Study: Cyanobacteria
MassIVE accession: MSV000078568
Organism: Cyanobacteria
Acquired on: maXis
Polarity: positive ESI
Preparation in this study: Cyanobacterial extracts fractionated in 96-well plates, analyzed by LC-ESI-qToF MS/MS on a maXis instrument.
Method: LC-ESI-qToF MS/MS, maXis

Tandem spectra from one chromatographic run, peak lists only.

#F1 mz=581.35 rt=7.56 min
MZ <- c(107.96, 119.80, 137.10, 141.77, 158.96, 165.93, 172.35, 184.89, 200.10, 214.15, 226.95, 234.00, 310.79, 310.89, 311.93, 320.87, 357.43, 388.78, 416.41, 430.10, 430.93, 442.87, 447.92, 566.89, 578.41, 578.57, 578.99, 579.65, 581.26, 581.37, 581.60)
y <- c(7, 10, 11, 7, 16, 7, 8, 6, 9, 10, 8, 9, 7, 8, 7, 13, 8, 10, 8, 8, 7, 7, 7, 7, 7, 6, 7, 7, 13, 100, 8)

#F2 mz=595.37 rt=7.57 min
MZ <- c(125.82, 158.97, 162.02, 184.89, 193.08, 200.11, 226.95, 232.31, 237.90, 253.06, 294.95, 301.21, 320.86, 321.87, 322.86, 362.93, 389.87, 420.88, 430.92, 441.09, 457.86, 459.21, 461.87, 465.70, 492.17, 493.86, 499.40, 524.85, 529.11, 552.69, 558.85, 562.86, 575.48, 579.47, 593.17, 595.38)
y <- c(9, 9, 9, 20, 9, 8, 26, 7, 7, 9, 7, 6, 8, 7, 7, 13, 7, 8, 8, 8, 7, 7, 7, 7, 7, 7, 6, 7, 13, 7, 8, 7, 8, 7, 8, 100)

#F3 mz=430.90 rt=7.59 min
MZ <- c(53.09, 90.97, 95.87, 114.86, 120.83, 127.21, 137.56, 158.96, 184.89, 185.89, 201.39, 204.78, 208.21, 208.76, 226.16, 226.36, 226.95, 226.99, 227.95, 228.96, 294.94, 311.32, 320.86, 362.93, 384.38, 409.27, 415.26, 428.23, 428.29, 428.72, 429.00, 429.19, 430.81, 431.21, 431.26)
y <- c(4, 3, 3, 5, 4, 6, 4, 24, 11, 3, 3, 4, 4, 3, 4, 4, 100, 5, 9, 3, 4, 4, 5, 7, 3, 3, 4, 5, 3, 4, 3, 3, 3, 3, 4)

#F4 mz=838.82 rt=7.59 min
MZ <- c(140.82, 158.96, 185.11, 194.55, 200.95, 216.92, 218.29, 226.95, 243.94, 270.25, 301.21, 320.86, 333.28, 343.22, 362.92, 430.92, 432.91, 441.61, 449.86, 498.82, 498.90, 515.89, 517.32, 542.76, 558.86, 566.89, 567.89, 616.20, 636.87, 702.86, 723.48, 731.30, 769.67, 770.87, 835.53, 835.64)
y <- c(8, 26, 8, 8, 8, 8, 9, 100, 7, 8, 7, 14, 9, 8, 25, 21, 9, 7, 7, 7, 8, 7, 7, 9, 8, 26, 15, 8, 9, 32, 7, 7, 8, 10, 8, 11)

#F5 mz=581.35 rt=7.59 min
MZ <- c(90.79, 158.96, 162.94, 184.88, 226.95, 227.96, 242.86, 243.88, 252.87, 258.81, 285.81, 306.89, 310.92, 311.31, 311.93, 320.32, 320.86, 330.24, 346.79, 362.93, 379.92, 442.96, 444.86, 448.27, 491.81, 507.24, 524.83, 538.61, 544.53, 564.58, 566.49, 578.08, 578.52, 578.63, 579.38, 581.37)
y <- c(7, 8, 7, 6, 22, 6, 7, 8, 7, 6, 6, 6, 7, 9, 11, 7, 7, 7, 7, 7, 7, 6, 7, 7, 8, 6, 6, 7, 7, 7, 6, 8, 7, 7, 6, 100)

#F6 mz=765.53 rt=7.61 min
MZ <- c(65.53, 92.75, 158.96, 185.11, 203.06, 220.94, 226.84, 226.95, 243.95, 252.89, 256.95, 257.14, 265.96, 288.19, 306.90, 319.25, 362.93, 430.91, 447.89, 465.21, 498.91, 541.04, 560.85, 561.87, 566.89, 570.87, 586.52, 632.94, 634.88, 702.88, 716.99, 724.45, 731.48, 762.58, 765.55, 765.71)
y <- c(5, 6, 7, 4, 5, 4, 4, 41, 4, 6, 4, 4, 4, 4, 4, 4, 6, 12, 4, 7, 14, 4, 4, 5, 15, 4, 5, 4, 7, 8, 4, 4, 5, 4, 100, 5)

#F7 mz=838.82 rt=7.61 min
MZ <- c(68.85, 95.93, 132.99, 158.96, 226.95, 227.96, 294.93, 336.93, 362.93, 420.88, 421.19, 430.92, 431.26, 431.93, 481.32, 498.90, 499.92, 540.89, 566.89, 568.89, 634.88, 635.90, 702.87, 703.86, 704.87, 713.44, 768.76, 770.85, 838.54, 838.84)
y <- c(10, 9, 10, 9, 100, 14, 9, 10, 26, 7, 8, 8, 8, 7, 8, 14, 8, 7, 21, 16, 14, 8, 35, 6, 7, 7, 8, 12, 7, 12)

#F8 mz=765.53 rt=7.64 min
MZ <- c(70.23, 158.97, 199.10, 200.95, 215.09, 226.95, 227.10, 230.08, 242.93, 249.18, 268.96, 301.10, 320.88, 354.88, 362.73, 362.93, 388.85, 391.19, 424.91, 430.92, 443.86, 474.93, 498.90, 517.30, 556.40, 633.08, 679.45, 690.98, 731.82, 747.27, 748.01, 760.52, 762.02, 763.52, 765.15, 765.55)
y <- c(6, 9, 5, 5, 4, 25, 4, 4, 5, 5, 6, 4, 4, 4, 4, 8, 6, 6, 6, 16, 5, 5, 13, 4, 4, 4, 5, 4, 6, 4, 5, 5, 5, 5, 4, 100)

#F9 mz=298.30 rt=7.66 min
MZ <- c(57.18, 109.10, 111.11, 159.96, 169.12, 182.90, 184.89, 185.88, 215.89, 227.96, 229.01, 238.16, 252.88, 263.74, 282.28, 296.29, 298.24, 298.31)
y <- c(6, 8, 7, 7, 7, 6, 35, 13, 7, 7, 6, 7, 15, 6, 6, 15, 7, 100)

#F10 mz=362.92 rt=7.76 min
MZ <- c(52.50, 67.55, 72.37, 90.98, 103.77, 117.41, 149.76, 158.40, 158.96, 158.99, 159.97, 184.89, 217.08, 218.92, 224.04, 226.19, 226.95, 227.07, 227.96, 237.39, 257.78, 286.31, 289.13, 293.21, 295.13, 296.94, 301.69, 314.85, 328.27, 360.32, 361.08, 361.17, 361.23, 362.95, 363.20, 363.25)
y <- c(6, 6, 5, 7, 8, 7, 5, 5, 100, 9, 8, 5, 5, 6, 6, 5, 73, 7, 6, 9, 5, 6, 6, 7, 6, 6, 5, 5, 5, 5, 7, 9, 9, 5, 7, 11)

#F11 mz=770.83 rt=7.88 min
MZ <- c(74.42, 158.96, 168.08, 226.95, 228.98, 277.19, 279.98, 287.14, 294.94, 362.93, 363.15, 366.77, 384.19, 413.26, 420.95, 427.89, 430.91, 432.74, 487.52, 494.55, 498.90, 566.89, 567.90, 628.41, 633.02, 634.80, 634.88, 670.76, 685.80, 716.81, 751.61, 760.80, 762.96, 766.55, 767.56, 770.85)
y <- c(8, 33, 9, 100, 11, 11, 10, 9, 14, 32, 8, 9, 8, 7, 8, 9, 60, 11, 7, 16, 66, 42, 22, 8, 8, 7, 45, 10, 8, 9, 8, 7, 8, 18, 21, 11)

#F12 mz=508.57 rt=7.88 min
MZ <- c(48.22, 126.17, 175.04, 256.29, 257.30, 270.31, 278.90, 282.31, 294.94, 298.00, 306.89, 338.85, 352.89, 371.17, 372.17, 376.92, 388.92, 440.15, 441.31, 451.81, 456.89, 460.91, 461.17, 474.44, 493.26, 495.96, 505.29, 505.39, 505.81, 506.56, 506.72, 508.40, 508.58)
y <- c(7, 7, 7, 7, 6, 8, 6, 5, 5, 7, 21, 7, 7, 6, 11, 6, 8, 5, 4, 7, 6, 6, 6, 7, 6, 7, 7, 5, 5, 6, 7, 7, 100)

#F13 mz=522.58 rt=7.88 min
MZ <- c(73.71, 121.97, 135.01, 184.89, 226.95, 252.88, 270.28, 270.32, 270.36, 283.27, 311.14, 320.86, 325.13, 362.94, 373.24, 388.85, 451.38, 453.18, 473.82, 482.26, 506.77, 517.64, 520.28, 520.58, 522.60)
y <- c(5, 4, 6, 10, 5, 8, 4, 12, 5, 4, 4, 8, 4, 4, 4, 4, 4, 4, 4, 4, 4, 4, 4, 8, 100)

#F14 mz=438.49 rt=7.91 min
MZ <- c(158.96, 159.11, 184.88, 198.04, 265.93, 301.22, 338.33, 363.04, 371.16, 436.22, 438.25, 438.50)
y <- c(10, 15, 8, 10, 10, 10, 10, 8, 22, 8, 9, 100)

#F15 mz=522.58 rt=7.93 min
MZ <- c(184.89, 204.91, 205.53, 226.96, 252.88, 270.32, 271.28, 318.92, 320.67, 320.86, 321.86, 326.35, 387.17, 388.85, 388.96, 456.84, 457.85, 462.51, 477.23, 506.56, 510.32, 519.33, 519.39, 519.42, 519.82, 520.12, 520.58, 522.38, 522.60, 522.67)
y <- c(16, 5, 5, 4, 7, 6, 5, 5, 5, 8, 5, 9, 6, 10, 5, 4, 4, 5, 5, 5, 6, 5, 6, 6, 6, 3, 16, 6, 100, 6)

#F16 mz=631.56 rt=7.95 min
MZ <- c(85.38, 114.58, 121.51, 156.94, 158.96, 184.89, 226.88, 226.95, 257.24, 271.91, 292.95, 294.94, 295.95, 316.31, 324.38, 326.88, 362.92, 363.92, 371.17, 430.92, 431.91, 456.83, 498.91, 499.94, 514.69, 540.16, 566.89, 598.41, 599.89, 618.32, 618.59, 628.48, 629.37, 631.41, 631.45, 631.57)
y <- c(5, 5, 5, 5, 11, 5, 4, 56, 5, 5, 5, 16, 5, 5, 5, 5, 41, 6, 5, 40, 5, 5, 12, 5, 5, 7, 5, 10, 6, 5, 5, 6, 5, 7, 6, 100)

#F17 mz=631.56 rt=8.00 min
MZ <- c(45.53, 144.99, 158.96, 159.03, 173.15, 174.16, 215.11, 226.95, 252.89, 272.20, 302.86, 317.22, 320.88, 325.97, 329.24, 357.15, 362.93, 430.92, 432.93, 463.21, 494.12, 498.89, 532.44, 550.35, 556.88, 564.85, 591.70, 596.30, 596.90, 609.10, 628.47, 628.92, 629.46, 631.17, 631.44, 631.57)
y <- c(4, 4, 11, 6, 5, 8, 5, 74, 5, 6, 5, 5, 6, 7, 5, 5, 34, 8, 5, 5, 4, 5, 5, 6, 4, 5, 7, 5, 6, 5, 4, 4, 4, 4, 10, 100)

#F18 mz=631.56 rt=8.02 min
MZ <- c(158.96, 185.14, 185.64, 226.95, 227.95, 228.95, 243.17, 243.20, 270.90, 289.24, 290.24, 294.94, 357.89, 361.65, 362.67, 362.93, 363.93, 411.95, 430.92, 430.97, 431.92, 498.90, 566.89, 595.85, 598.40, 598.90, 599.36, 599.88, 613.57, 618.57, 628.45, 631.35, 631.43, 631.57, 631.66, 631.87)
y <- c(17, 3, 3, 29, 3, 3, 5, 3, 3, 3, 3, 9, 3, 3, 3, 24, 3, 3, 27, 3, 4, 10, 4, 3, 6, 3, 3, 3, 3, 3, 4, 4, 6, 100, 4, 3)

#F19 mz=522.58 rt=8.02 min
MZ <- c(128.95, 139.87, 184.88, 204.31, 221.92, 236.13, 250.97, 252.87, 259.11, 270.31, 271.33, 282.31, 296.50, 320.86, 344.34, 362.93, 363.64, 371.16, 388.85, 418.86, 430.92, 456.83, 473.12, 479.36, 481.29, 482.96, 492.55, 501.34, 519.34, 519.82, 520.47, 520.58, 522.20, 522.28, 522.42, 522.59)
y <- c(5, 5, 4, 6, 5, 5, 5, 5, 5, 8, 5, 6, 5, 14, 5, 6, 5, 5, 13, 5, 5, 5, 5, 5, 5, 5, 5, 6, 6, 5, 5, 15, 5, 6, 5, 100)

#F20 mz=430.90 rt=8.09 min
MZ <- c(90.97, 91.32, 103.74, 104.10, 111.97, 135.11, 155.07, 158.96, 184.89, 189.36, 224.04, 226.55, 226.95, 227.95, 228.95, 229.72, 243.94, 252.88, 293.15, 293.57, 294.94, 295.62, 311.29, 320.86, 347.10, 362.93, 391.97, 420.17, 428.19, 428.32, 428.37, 429.20, 429.28, 429.32, 431.16, 431.24)
y <- c(3, 3, 3, 3, 4, 3, 4, 29, 2, 4, 3, 4, 100, 10, 3, 3, 3, 6, 3, 3, 3, 3, 3, 3, 3, 2, 4, 3, 3, 3, 3, 3, 6, 6, 4, 4)

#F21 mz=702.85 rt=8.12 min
MZ <- c(115.54, 154.96, 158.96, 202.90, 226.95, 228.03, 264.93, 298.91, 335.86, 362.76, 362.92, 416.47, 430.91, 431.92, 432.92, 433.95, 469.93, 498.90, 509.52, 562.36, 566.89, 567.91, 569.81, 621.41, 631.57, 634.57, 634.89, 639.40, 662.79, 668.92, 672.42, 680.80, 699.48, 699.72, 700.95, 702.51)
y <- c(8, 7, 51, 9, 100, 8, 8, 7, 7, 8, 23, 7, 70, 7, 12, 7, 7, 23, 11, 7, 30, 8, 8, 10, 7, 6, 9, 8, 7, 7, 8, 7, 8, 7, 7, 7)

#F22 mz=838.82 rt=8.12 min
MZ <- c(65.24, 80.07, 158.96, 180.12, 200.95, 226.95, 227.96, 242.92, 243.94, 268.97, 294.94, 303.18, 320.86, 326.90, 360.87, 362.92, 385.17, 405.74, 428.95, 430.91, 498.90, 502.91, 565.95, 566.88, 567.90, 634.87, 636.92, 663.60, 702.86, 703.89, 770.83, 773.61, 838.53, 838.61, 838.71, 838.84)
y <- c(7, 10, 19, 10, 9, 100, 13, 9, 9, 8, 11, 8, 12, 11, 7, 16, 9, 8, 9, 13, 27, 8, 8, 43, 12, 18, 8, 8, 37, 9, 10, 8, 12, 10, 11, 9)

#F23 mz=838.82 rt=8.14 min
MZ <- c(66.94, 158.97, 195.51, 226.95, 227.96, 244.93, 265.95, 306.89, 320.87, 326.88, 362.93, 413.30, 430.91, 430.98, 437.18, 487.93, 498.90, 499.91, 500.88, 507.96, 534.21, 534.88, 536.79, 546.15, 566.89, 634.87, 636.87, 702.86, 704.86, 749.82, 767.04, 770.85, 771.84, 836.56, 838.57, 838.83)
y <- c(8, 22, 7, 100, 19, 8, 7, 8, 8, 10, 31, 8, 23, 7, 12, 8, 8, 8, 9, 7, 8, 8, 7, 7, 63, 12, 7, 27, 10, 7, 8, 15, 9, 10, 13, 10)

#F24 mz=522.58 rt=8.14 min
MZ <- c(116.72, 158.97, 161.02, 163.30, 184.89, 197.97, 226.95, 227.95, 247.13, 252.88, 257.12, 268.30, 282.31, 284.29, 302.14, 320.87, 322.30, 356.92, 366.33, 388.85, 388.89, 406.83, 433.22, 436.30, 477.92, 478.14, 478.55, 498.19, 506.54, 519.82, 520.26, 520.31, 520.58, 522.22, 522.30, 522.60)
y <- c(8, 6, 5, 5, 11, 5, 5, 7, 6, 9, 5, 9, 4, 5, 5, 4, 5, 5, 5, 9, 6, 5, 4, 6, 4, 4, 5, 4, 4, 9, 5, 5, 10, 4, 5, 100)

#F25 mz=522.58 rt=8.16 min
MZ <- c(144.98, 151.98, 158.97, 184.89, 200.94, 216.92, 226.95, 247.17, 252.88, 254.29, 270.30, 320.86, 321.86, 330.84, 339.79, 379.88, 385.23, 385.89, 386.17, 387.15, 388.86, 416.77, 441.30, 451.04, 453.18, 455.31, 456.84, 463.48, 478.63, 488.33, 489.31, 519.33, 520.53, 520.58, 522.43, 522.60)
y <- c(5, 4, 4, 10, 4, 4, 7, 5, 6, 4, 4, 13, 4, 4, 4, 4, 4, 5, 4, 4, 6, 4, 4, 5, 4, 4, 4, 4, 4, 4, 5, 4, 4, 14, 4, 100)

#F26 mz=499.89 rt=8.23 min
MZ <- c(76.19, 90.98, 158.96, 184.85, 184.89, 185.50, 185.88, 206.59, 217.12, 226.25, 226.95, 227.96, 228.96, 252.87, 284.81, 294.94, 299.04, 320.87, 346.78, 362.93, 363.93, 364.93, 372.65, 373.88, 387.86, 388.86, 400.13, 418.98, 430.92, 432.92, 452.48, 456.84, 469.30, 496.57, 497.32, 498.30)
y <- c(7, 6, 18, 5, 9, 7, 6, 6, 5, 6, 100, 8, 7, 6, 5, 11, 5, 9, 6, 44, 5, 6, 5, 5, 6, 10, 6, 5, 12, 6, 5, 7, 6, 21, 8, 6)

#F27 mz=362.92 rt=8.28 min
MZ <- c(52.72, 55.62, 90.97, 132.01, 133.81, 158.96, 159.97, 203.09, 204.72, 226.59, 226.95, 227.96, 228.95, 252.88, 279.83, 294.94, 295.19, 299.03, 300.88, 319.18, 329.74, 335.29, 338.15, 359.20, 360.32, 361.15, 361.24, 362.71, 363.10, 363.18, 363.25)
y <- c(4, 5, 4, 4, 3, 45, 3, 4, 4, 4, 100, 6, 3, 6, 3, 3, 3, 4, 3, 3, 4, 3, 4, 4, 6, 6, 6, 3, 3, 5, 9)

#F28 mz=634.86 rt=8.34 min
MZ <- c(61.67, 69.36, 90.98, 123.06, 148.03, 158.96, 226.95, 227.19, 227.95, 235.16, 242.92, 255.83, 272.19, 294.95, 362.93, 363.92, 409.21, 430.91, 432.93, 482.56, 498.89, 499.90, 499.94, 541.96, 565.13, 566.91, 569.29, 598.42, 599.39, 600.39, 631.57, 632.42, 632.57, 634.57, 634.72, 634.94)
y <- c(7, 7, 6, 7, 6, 29, 100, 5, 9, 7, 6, 6, 8, 6, 36, 9, 6, 50, 11, 6, 15, 7, 6, 6, 5, 6, 6, 8, 6, 5, 10, 8, 26, 6, 5, 7)

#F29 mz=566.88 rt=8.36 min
MZ <- c(56.82, 63.10, 90.97, 106.95, 114.59, 128.00, 156.89, 158.96, 164.92, 173.16, 174.06, 187.35, 206.98, 223.10, 226.95, 227.95, 248.57, 282.27, 294.94, 301.22, 362.93, 362.98, 430.91, 430.97, 431.91, 432.92, 463.12, 496.12, 498.91, 522.56, 532.34, 533.86, 550.55, 565.12, 565.35, 566.59)
y <- c(6, 8, 6, 6, 5, 7, 6, 50, 8, 6, 6, 7, 7, 7, 100, 6, 6, 7, 20, 6, 62, 8, 51, 9, 10, 5, 6, 6, 6, 7, 7, 7, 7, 7, 9, 7)

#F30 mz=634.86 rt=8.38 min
MZ <- c(107.95, 115.11, 153.05, 156.99, 158.96, 159.97, 176.92, 209.04, 226.86, 226.95, 261.81, 294.94, 311.83, 320.86, 326.91, 331.20, 362.93, 363.92, 367.16, 378.26, 430.91, 432.85, 437.88, 453.88, 465.24, 482.52, 494.56, 498.90, 498.96, 510.58, 599.39, 599.91, 631.56, 632.58, 634.75, 634.88)
y <- c(12, 7, 14, 10, 42, 9, 7, 7, 9, 100, 9, 21, 12, 8, 8, 8, 59, 15, 7, 9, 80, 8, 8, 8, 10, 12, 8, 11, 8, 13, 8, 8, 22, 16, 7, 8)

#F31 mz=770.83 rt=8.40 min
MZ <- c(90.97, 158.96, 226.91, 226.95, 227.46, 227.96, 229.13, 268.93, 281.00, 294.94, 310.90, 332.04, 346.78, 362.93, 366.95, 378.90, 386.20, 428.84, 430.91, 472.87, 498.90, 513.00, 557.81, 566.89, 634.81, 634.87, 635.42, 635.88, 636.88, 637.89, 702.76, 702.86, 726.44, 766.61, 767.42, 770.86)
y <- c(6, 15, 6, 100, 6, 7, 6, 6, 7, 12, 6, 7, 6, 22, 7, 6, 7, 6, 38, 11, 58, 6, 6, 39, 7, 78, 6, 10, 7, 6, 7, 38, 6, 7, 7, 15)

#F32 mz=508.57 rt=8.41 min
MZ <- c(54.95, 158.97, 226.95, 256.30, 270.32, 277.18, 290.00, 294.93, 301.18, 301.47, 304.30, 305.17, 306.90, 320.00, 330.24, 354.82, 371.07, 371.16, 372.17, 375.35, 381.18, 439.15, 440.18, 441.15, 467.11, 492.54, 505.32, 506.53, 506.57, 508.32, 508.58, 508.65, 508.83)
y <- c(5, 5, 9, 4, 3, 5, 5, 5, 4, 6, 4, 4, 11, 5, 5, 4, 5, 13, 3, 4, 5, 3, 4, 4, 5, 4, 7, 3, 4, 4, 100, 7, 3)

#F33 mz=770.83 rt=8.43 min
MZ <- c(158.82, 158.96, 159.97, 160.96, 173.71, 198.92, 226.83, 226.95, 227.96, 249.21, 287.11, 308.90, 320.86, 362.93, 405.75, 419.90, 420.78, 430.92, 435.44, 451.38, 481.82, 496.57, 498.90, 499.90, 566.89, 567.90, 579.86, 602.19, 634.88, 636.97, 684.44, 702.86, 767.45, 767.50, 768.99, 770.86)
y <- c(8, 46, 8, 7, 8, 6, 8, 100, 16, 7, 8, 8, 8, 26, 7, 7, 8, 52, 6, 7, 11, 7, 27, 6, 28, 13, 6, 7, 18, 8, 7, 9, 6, 10, 6, 7)

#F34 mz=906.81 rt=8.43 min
MZ <- c(44.95, 158.96, 164.91, 171.80, 177.13, 200.95, 222.88, 226.95, 239.37, 254.07, 292.93, 294.94, 301.22, 362.93, 430.92, 434.90, 496.15, 498.90, 566.89, 578.40, 601.70, 613.66, 634.88, 667.81, 669.19, 701.50, 702.87, 703.84, 704.86, 770.85, 838.84, 841.49, 854.08, 903.74, 905.15, 906.62)
y <- c(6, 16, 7, 7, 8, 6, 7, 100, 6, 7, 9, 7, 8, 17, 55, 6, 7, 7, 11, 7, 6, 6, 42, 7, 8, 6, 19, 6, 7, 20, 12, 6, 6, 6, 6, 7)

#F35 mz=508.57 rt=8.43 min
MZ <- c(77.82, 135.00, 158.96, 226.96, 235.15, 254.28, 256.26, 268.29, 270.32, 284.32, 294.94, 301.20, 306.89, 341.21, 352.79, 371.17, 373.13, 414.77, 425.77, 439.15, 461.22, 463.06, 464.51, 500.12, 505.37, 505.50, 506.57, 506.81, 508.33, 508.58, 508.79)
y <- c(4, 4, 11, 5, 5, 4, 4, 3, 3, 4, 5, 4, 3, 4, 4, 3, 3, 4, 5, 6, 3, 3, 3, 4, 4, 4, 3, 5, 6, 100, 3)

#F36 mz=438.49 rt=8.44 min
MZ <- c(167.03, 172.29, 221.98, 272.95, 273.07, 282.82, 302.99, 307.15, 326.87, 329.24, 360.35, 371.16, 372.17, 373.23, 395.22, 406.23, 407.23, 419.41, 435.22, 435.26, 435.41, 438.21, 438.50)
y <- c(4, 5, 5, 5, 5, 6, 6, 6, 5, 5, 7, 13, 5, 5, 4, 9, 6, 5, 5, 5, 6, 7, 100)

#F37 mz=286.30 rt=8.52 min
MZ <- c(125.99, 161.05, 184.11, 205.12, 217.11, 223.21, 282.82, 284.20, 284.30, 284.33, 286.20, 286.31)
y <- c(9, 8, 9, 6, 8, 7, 7, 11, 9, 7, 13, 100)

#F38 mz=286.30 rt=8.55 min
MZ <- c(65.23, 106.09, 107.97, 115.81, 119.70, 127.15, 151.15, 172.10, 202.86, 204.86, 209.10, 216.92, 217.12, 243.00, 243.14, 258.20, 268.30, 272.41, 283.43, 284.15, 284.29, 284.32, 284.67, 286.13, 286.17, 286.28, 286.31)
y <- c(6, 6, 6, 5, 5, 7, 5, 5, 6, 5, 5, 5, 7, 6, 6, 5, 5, 6, 5, 5, 5, 7, 6, 7, 6, 5, 100)

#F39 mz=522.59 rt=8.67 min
MZ <- c(158.97, 171.00, 184.89, 226.95, 243.21, 251.17, 252.87, 270.31, 318.90, 320.86, 321.86, 321.99, 322.86, 344.89, 366.92, 388.85, 389.85, 390.96, 391.96, 451.98, 453.18, 454.27, 456.82, 476.71, 492.55, 498.89, 520.43, 520.58, 522.59, 522.82)
y <- c(9, 10, 13, 10, 11, 12, 8, 9, 9, 11, 12, 9, 11, 9, 8, 15, 17, 8, 13, 10, 8, 12, 8, 12, 9, 8, 8, 26, 100, 8)

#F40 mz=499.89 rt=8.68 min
MZ <- c(47.45, 49.66, 90.98, 115.91, 158.97, 159.40, 178.98, 185.89, 186.63, 186.91, 216.14, 226.86, 226.95, 260.87, 281.21, 285.18, 294.94, 297.99, 341.27, 362.92, 362.96, 363.94, 364.99, 388.86, 430.92, 431.91, 438.18, 466.83, 496.57, 496.83, 497.34, 497.54, 497.58, 498.28, 499.54, 500.14)
y <- c(6, 6, 10, 6, 32, 7, 5, 6, 5, 5, 6, 5, 100, 6, 5, 5, 15, 5, 5, 14, 6, 5, 7, 6, 15, 5, 6, 6, 13, 6, 6, 5, 11, 6, 7, 6)
